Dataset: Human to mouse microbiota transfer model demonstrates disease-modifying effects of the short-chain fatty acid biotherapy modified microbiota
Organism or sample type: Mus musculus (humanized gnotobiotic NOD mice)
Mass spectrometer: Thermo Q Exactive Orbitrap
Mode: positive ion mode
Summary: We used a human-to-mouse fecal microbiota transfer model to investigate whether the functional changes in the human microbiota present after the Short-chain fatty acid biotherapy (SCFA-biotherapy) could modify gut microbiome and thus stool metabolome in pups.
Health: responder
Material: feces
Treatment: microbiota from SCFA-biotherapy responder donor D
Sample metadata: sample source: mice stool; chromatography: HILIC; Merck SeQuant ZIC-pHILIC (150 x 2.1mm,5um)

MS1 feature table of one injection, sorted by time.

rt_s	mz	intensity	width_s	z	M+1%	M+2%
361	224.0922	2.4e6	120	-	-	-
361	351.1675	1.8e6	36	-	-	-
361	256.1299	1.7e6	53	-	-	-
361	328.1387	1.7e6	49	-	-	-
362	225.1237	5.9e6	68	-	-	-
362	169.0975	2.6e6	102	-	-	-
362	189.0695	1.6e6	38	-	-	-
362	285.1576	1.6e6	57	-	-	-
362	258.0974	1.6e6	55	-	-	-
362	174.0766	1.5e6	90	-	-	-
362	281.1137	1.4e6	42	-	-	-
363	270.0975	4.0e6	108	-	-	-
363	243.0869	4.0e6	89	-	-	-
363	312.1433	2.2e6	47	-	-	-
363	198.0766	2.1e6	50	-	-	-
363	228.0693	1.8e6	44	-	-	-
363	246.1342	1.5e6	67	-	-	-
363	197.0926	1.3e6	106	-	-	-
363	168.0659	1.1e6	51	-	-	-
364	289.1112	4.7e6	59	-	-	-
364	180.0660	1.2e6	111	-	-	-
365	172.0972	3.6e6	59	-	-	-
365	365.1455	3.3e6	62	-	-	-
365	151.0968	2.6e6	38	-	-	-
365	225.0763	2.0e6	56	-	-	-
365	216.0870	1.7e6	55	-	-	-
366	200.0923	5.8e6	52	-	-	-
366	283.1418	3.6e6	61	-	-	-
366	300.1437	1.5e6	61	-	-	-
366	226.1188	1.3e6	52	-	-	-
367	142.0865	3.0e6	105	-	-	-
367	276.1084	1.5e6	58	-	-	-
367	453.2351	1.3e6	36	-	-	-
368	248.1139	2.2e6	54	-	-	-
368	311.1832	1.7e6	42	-	-	-
368	203.0919	1.2e6	52	-	-	-
369	241.1180	2.1e6	66	-	-	-
369	310.1468	1.8e6	51	-	-	-
370	234.0770	1.4e6	100	-	-	-
370	259.1290	1.2e6	76	-	-	-
370	116.0708	1.1e6	54	-	-	-
371	271.0612	3.6e6	30	-	-	-
371	309.0375	2.1e6	74	-	-	-
371	334.0897	1.4e6	77	-	-	-
371	211.1081	3.7e6	100	-	-	-
373	118.0864	1.4e6	100	-	-	-
374	155.0818	2.2e6	96	-	-	-
374	156.0658	1.7e6	102	-	-	-
374	190.0504	1.3e6	32	-	-	-
376	186.0766	3.8e6	101	-	-	-
377	243.1342	3.7e6	106	1	15	-
380	255.0658	2.8e6	79	-	-	-
380	301.1034	2.3e6	45	-	-	-
382	127.0503	1.4e6	31	-	-	-
382	124.0588	2.8e6	84	-	-	-
387	213.1238	6.2e6	93	1	16	-
387	294.0669	3.0e6	85	-	-	-
390	237.0870	1.4e6	98	-	-	-
393	134.0814	2.7e6	100	-	-	-
402	271.0605	2.0e6	24	1	20	-
404	130.1593	1.1e6	93	-	-	-
405	195.1232	3.4e6	8	-	-	-
405	229.1436	1.5e6	7	-	-	-
405	242.1140	1.4e6	26	-	-	-
405	291.1466	1.3e6	6	-	-	-
405	240.0693	1.2e6	5	-	-	-
406	114.0915	5.0e6	10	1	8	-
406	425.1922	3.1e6	11	1	23	-
406	229.1805	1.5e6	10	-	-	-
407	391.2080	5.5e6	12	1	19	-
407	210.0766	2.3e6	11	-	-	-
407	355.1862	1.7e6	11	-	-	-
407	246.1236	1.5e6	5	-	-	-
408	269.1128	2.3e6	13	-	-	-
408	542.2716	1.6e6	11	-	-	-
408	273.1223	1.5e6	10	-	-	-
408	376.1408	1.3e6	11	-	-	-
408	258.0796	1.1e6	16	-	-	-
409	188.1287	2.6e6	11	-	-	-
409	235.0605	1.7e6	80	-	-	-
411	273.0865	1.5e6	6	-	-	-
415	563.1378	2.8e6	22	-	-	-
417	220.1184	1.2e6	101	-	-	-
422	283.1078	1.5e6	90	-	-	-
426	158.0815	3.0e6	87	-	-	-
427	218.0929	2.0e6	41	-	-	-
429	274.1008	1.4e6	71	-	-	-
434	295.0804	1.7e6	65	-	-	-
436	124.0396	1.3e6	39	-	-	-
440	276.1960	2.0e6	65	-	-	-
448	146.9807	1.1e6	19	-	-	-
450	144.9825	2.3e6	18	-	-	-
450	271.0616	1.1e6	17	-	-	-
451	586.3415	2.4e6	7	-	-	-
452	274.1079	2.1e6	9	-	-	-
453	593.3337	4.7e6	9	1	35	-
453	348.1445	2.6e6	13	-	-	-
453	651.3612	1.3e6	18	1	37	-
453	331.1166	1.3e6	5	-	-	-
453	568.3410	1.2e6	7	-	-	-
454	630.2983	4.8e6	7	-	-	-
454	362.2540	4.6e6	5	-	-	-
454	241.1285	1.3e6	5	-	-	-
455	524.3718	4.3e6	9	-	-	-
455	522.3557	4.0e6	9	1	29	-
455	376.1407	2.3e6	9	-	-	-
455	258.0798	1.9e6	24	-	-	-
455	309.2065	1.8e6	11	-	-	-
455	291.1957	1.7e6	8	-	-	-
455	389.1706	1.7e6	10	-	-	-
455	416.1714	1.5e6	7	-	-	-
456	387.2495	6.0e6	7	1	25	-
456	289.1113	4.6e6	8	-	-	-
456	520.3400	4.0e6	8	1	33	-
456	355.1866	3.7e6	5	-	-	-
456	279.1355	3.6e6	14	-	-	-
456	480.3463	3.3e6	8	-	-	-
456	611.2658	3.2e6	4	-	-	-
456	281.0922	2.8e6	12	-	-	-
456	543.2756	2.7e6	10	-	-	-
456	426.1977	2.0e6	9	-	-	-
456	464.3141	1.9e6	8	-	-	-
456	701.4943	1.6e6	10	-	-	-
456	413.1725	1.2e6	10	-	-	-
456	327.2171	1.2e6	5	-	-	-
456	411.2385	1.2e6	5	-	-	-
457	235.1082	5.9e6	10	1	24	-
457	352.1389	5.6e6	8	-	-	-
457	549.2929	2.5e6	9	-	-	-
457	238.0716	2.2e6	14	-	-	-
457	250.1920	1.7e6	5	-	-	-
457	394.1504	1.4e6	5	-	-	-
457	478.2942	3.9e6	8	-	-	-
457	219.0870	3.7e6	10	-	-	-
457	306.1332	3.1e6	8	-	-	-
457	329.1141	3.0e6	8	-	-	-
457	438.2985	2.9e6	7	-	-	-
457	354.1543	2.7e6	11	-	-	-
457	308.1497	2.5e6	8	-	-	-
457	424.2821	1.9e6	5	-	-	-
457	378.1187	1.6e6	15	-	-	-
457	269.1749	1.5e6	7	-	-	-
457	300.2903	1.3e6	21	-	-	-
458	380.1337	5.1e6	10	-	-	-
458	254.1505	4.5e6	7	-	-	-
458	480.3093	3.7e6	8	1	39	-
458	364.1391	2.8e6	10	-	-	-
458	334.1289	2.7e6	13	-	-	-
458	338.1604	2.5e6	6	-	-	-
458	314.1594	2.4e6	14	-	-	-
458	251.1394	1.8e6	15	-	-	-
458	310.1650	1.7e6	5	-	-	-
458	423.1776	1.7e6	50	-	-	-
458	329.1343	1.6e6	6	-	-	-
458	482.3250	1.5e6	6	-	-	-
458	240.1348	1.4e6	20	-	-	-
458	396.1288	1.4e6	37	-	-	-
458	332.1138	1.3e6	10	-	-	-
458	419.1827	1.3e6	5	-	-	-
458	381.2026	1.2e6	9	-	-	-
458	340.1890	1.2e6	9	-	-	-
459	323.1236	6.2e6	6	-	-	-
459	326.1594	6.0e6	6	-	-	-
459	248.1143	5.6e6	5	-	-	-
459	268.1302	5.0e6	5	-	-	-
459	338.1356	5.0e6	5	-	-	-
459	296.1482	4.7e6	7	-	-	-
459	336.2518	4.6e6	5	-	-	-
459	336.2291	4.4e6	8	-	-	-
459	337.1756	4.3e6	6	-	-	-
459	298.0972	4.0e6	6	-	-	-
459	127.0505	4.0e6	6	-	-	-
459	335.1596	3.8e6	32	-	-	-
459	168.1137	3.7e6	4	-	-	-
459	262.1075	3.5e6	8	-	-	-
459	258.1454	3.4e6	7	-	-	-
459	349.1760	3.3e6	5	-	-	-
459	273.1233	3.1e6	10	-	-	-
459	352.1546	3.0e6	5	-	-	-
459	155.0819	2.9e6	5	-	-	-
459	301.1194	2.9e6	7	-	-	-
459	287.1392	2.9e6	7	-	-	-
459	290.1392	2.8e6	5	-	-	-
459	212.1285	2.7e6	9	-	-	-
459	196.1339	2.7e6	5	-	-	-
459	468.3076	2.7e6	11	-	-	-
459	266.1244	2.6e6	7	-	-	-
459	169.0976	2.6e6	6	-	-	-
459	374.2449	2.5e6	5	-	-	-
459	412.2459	2.5e6	5	-	-	-
459	368.1709	2.5e6	7	-	-	-
459	244.1378	2.5e6	6	-	-	-
459	266.1390	2.5e6	11	-	-	-
459	336.1439	2.4e6	10	-	-	-
459	541.2671	2.3e6	8	-	-	-
459	312.1603	2.2e6	21	-	-	-
459	350.2449	2.2e6	5	-	-	-
459	302.1039	2.2e6	7	-	-	-
459	381.1659	2.1e6	31	-	-	-
459	408.1649	2.1e6	10	-	-	-
